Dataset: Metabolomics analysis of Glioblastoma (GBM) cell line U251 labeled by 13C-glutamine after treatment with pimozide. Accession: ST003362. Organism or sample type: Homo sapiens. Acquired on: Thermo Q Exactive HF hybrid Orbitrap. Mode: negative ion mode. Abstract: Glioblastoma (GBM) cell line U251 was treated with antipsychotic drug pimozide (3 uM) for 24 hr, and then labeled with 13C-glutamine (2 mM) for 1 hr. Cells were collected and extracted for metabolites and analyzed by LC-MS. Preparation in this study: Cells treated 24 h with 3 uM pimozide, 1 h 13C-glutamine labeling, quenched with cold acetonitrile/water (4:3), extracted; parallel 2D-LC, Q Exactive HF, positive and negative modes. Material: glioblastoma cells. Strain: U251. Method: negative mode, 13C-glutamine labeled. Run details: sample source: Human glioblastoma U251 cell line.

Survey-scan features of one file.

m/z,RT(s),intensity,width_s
213.880,378,5.1e5,16
315.833,378,1.8e5,4
317.830,378,1.4e5,5
177.903,379,1.3e5,4
305.068,380,2.7e5,6
150.023,381,2.4e5,4
156.866,381,4.3e5,20
216.036,381,2.6e5,4
196.074,381,1.7e5,2
322.929,381,1.2e5,5
364.889,381,4.2e5,4
236.916,381,2.1e5,10
337.793,381,2.1e5,2
364.929,381,1.9e5,3
150.056,381,1.1e6,2
245.043,381,1.0e6,6
165.034,381,3.6e5,4
166.051,381,3.2e5,2
244.094,381,2.8e5,3
393.277,381,2.3e5,1
242.999,381,2.2e5,8
378.097,381,1.6e5,1
184.985,382,5.4e5,24
267.016,382,5.0e5,4
333.799,382,4.7e5,6
247.040,382,3.0e5,6
135.019,382,2.6e5,4
138.056,382,1.8e5,2
198.954,382,1.5e5,4
154.869,382,7.2e5,20
320.932,382,2.9e5,4
187.109,382,2.8e5,3
299.819,382,2.6e5,3
344.994,382,2.4e5,4
71.014,382,1.6e5,2
195.013,382,1.4e5,6
234.920,382,7.5e5,10
366.885,382,6.7e5,4
362.933,382,6.2e5,4
225.989,382,5.6e5,9
297.822,382,3.5e5,6
246.937,382,3.1e5,10
128.999,382,2.3e5,3
146.046,382,2.3e5,6
414.965,382,2.2e5,1
96.960,382,2.0e5,5
332.916,382,1.6e5,2
232.924,382,6.8e5,5
335.796,382,4.8e5,6
132.946,382,3.5e5,12
342.998,382,2.5e5,3
137.987,382,2.2e5,2
314.905,382,2.0e5,2
168.832,382,2.0e5,2
256.093,382,1.6e5,3
151.874,382,3.1e5,17
116.072,382,1.1e6,3
312.909,382,2.3e5,3
105.019,382,1.5e5,1
174.947,382,2.3e5,4
96.969,383,6.5e5,13
300.996,383,5.5e5,10
330.919,383,3.1e5,4
168.981,383,2.4e5,3
130.996,383,1.6e5,1
346.878,383,1.4e5,3
289.907,383,5.4e5,10
277.050,383,1.5e5,3
287.911,383,5.5e5,4
357.132,384,2.3e5,8
195.905,384,3.1e5,9
252.942,384,1.8e5,3
257.063,384,6.5e5,3
214.923,385,2.8e5,10
259.059,385,2.5e5,3
189.060,385,7.4e5,6
194.029,385,4.9e5,9
138.890,385,1.8e5,1
235.919,385,1.6e5,6
189.040,385,1.9e5,3
132.954,385,6.1e5,8
129.019,385,4.4e5,7
306.959,385,1.8e5,3
193.027,385,1.7e5,4
272.894,385,1.6e5,1
274.897,385,1.5e5,2
324.914,385,1.4e5,2
157.863,385,7.1e5,21
378.974,385,4.3e5,4
72.993,385,2.2e5,8
443.168,385,2.1e5,1
316.081,385,2.0e5,1
427.174,385,1.8e5,2
115.040,385,1.7e5,1
348.874,385,1.5e5,1
128.035,385,9.2e5,9
132.900,385,8.7e5,12
207.836,385,6.9e5,4
205.840,385,6.7e5,4
227.985,385,6.6e5,8
228.010,385,5.6e5,8
162.023,385,4.8e5,8
244.995,385,4.7e5,7
317.099,385,4.7e5,4
228.980,385,4.6e5,8
195.033,385,4.0e5,7
275.053,385,3.6e5,6
213.926,385,3.2e5,10
168.991,385,3.1e5,7
125.873,385,2.9e5,4
264.959,385,2.9e5,8
161.045,385,2.8e5,8
369.132,385,2.8e5,8
380.971,385,2.7e5,1
158.046,385,2.7e5,6
196.902,385,2.6e5,4
354.997,385,2.5e5,2
415.174,385,2.3e5,1
320.977,385,2.3e5,4
231.931,385,2.3e5,2
144.066,385,2.3e5,3
170.046,385,2.2e5,1
431.168,385,2.2e5,3
291.903,385,2.1e5,3
215.877,385,2.1e5,1
292.900,385,2.1e5,2
542.245,385,2.1e5,2
245.103,385,2.1e5,1
356.994,385,2.0e5,3
209.834,385,2.0e5,3
276.894,385,1.9e5,1
127.870,385,1.9e5,2
173.045,385,1.9e5,3
372.141,385,1.7e5,1
172.830,385,1.6e5,3
241.929,385,1.5e5,1
284.956,386,3.5e5,7
132.030,386,2.5e5,4
230.007,386,2.3e5,2
121.029,386,2.2e5,4
88.988,386,2.0e5,2
286.951,386,1.8e5,1
115.921,386,5.0e5,10
205.071,386,1.5e5,1
143.071,386,1.4e5,2
101.934,386,1.4e5,3
163.839,386,1.1e6,12
285.000,386,1.5e5,2
175.953,386,2.7e5,11
221.853,386,1.2e5,4
305.044,387,7.9e5,5
165.836,387,3.9e5,10
170.833,387,2.3e5,5
137.892,387,6.0e5,13
158.952,387,4.9e5,6
267.054,387,1.8e5,2
187.061,387,2.0e5,2
175.061,387,1.4e5,2
330.919,387,2.1e5,3
149.045,387,2.1e5,7
302.993,387,2.6e5,4
176.950,388,5.1e5,12
154.947,388,4.8e5,11
174.947,388,2.1e5,3
191.056,388,1.8e5,3
156.943,388,1.5e5,5
306.047,388,1.4e5,3
252.941,388,1.8e5,2
322.929,388,1.6e5,3
128.892,388,1.4e5,3
72.943,388,6.1e5,6
364.889,388,3.0e5,3
312.908,388,2.0e5,2
314.905,388,1.6e5,4
150.033,388,1.5e5,1
194.997,388,1.4e5,1
363.933,388,1.2e5,2
246.017,389,7.9e5,3
259.004,389,3.7e5,2
176.045,389,3.7e5,7
320.932,389,2.9e5,4
168.832,389,2.0e5,2
259.129,389,1.8e5,3
269.900,389,1.4e5,3
181.072,389,6.7e5,3
270.897,389,5.4e5,11
112.040,389,1.6e5,1
268.901,389,6.9e5,11
114.020,389,1.8e5,6
262.060,389,1.5e5,2
225.026,389,1.2e5,1
96.922,389,6.1e5,21
139.984,389,4.5e5,2
130.996,389,2.0e5,1
305.067,389,1.5e5,2
220.959,389,1.4e5,3
200.952,389,1.4e5,2
88.040,389,1.4e5,2
218.963,389,1.4e5,1
132.923,389,3.0e5,9
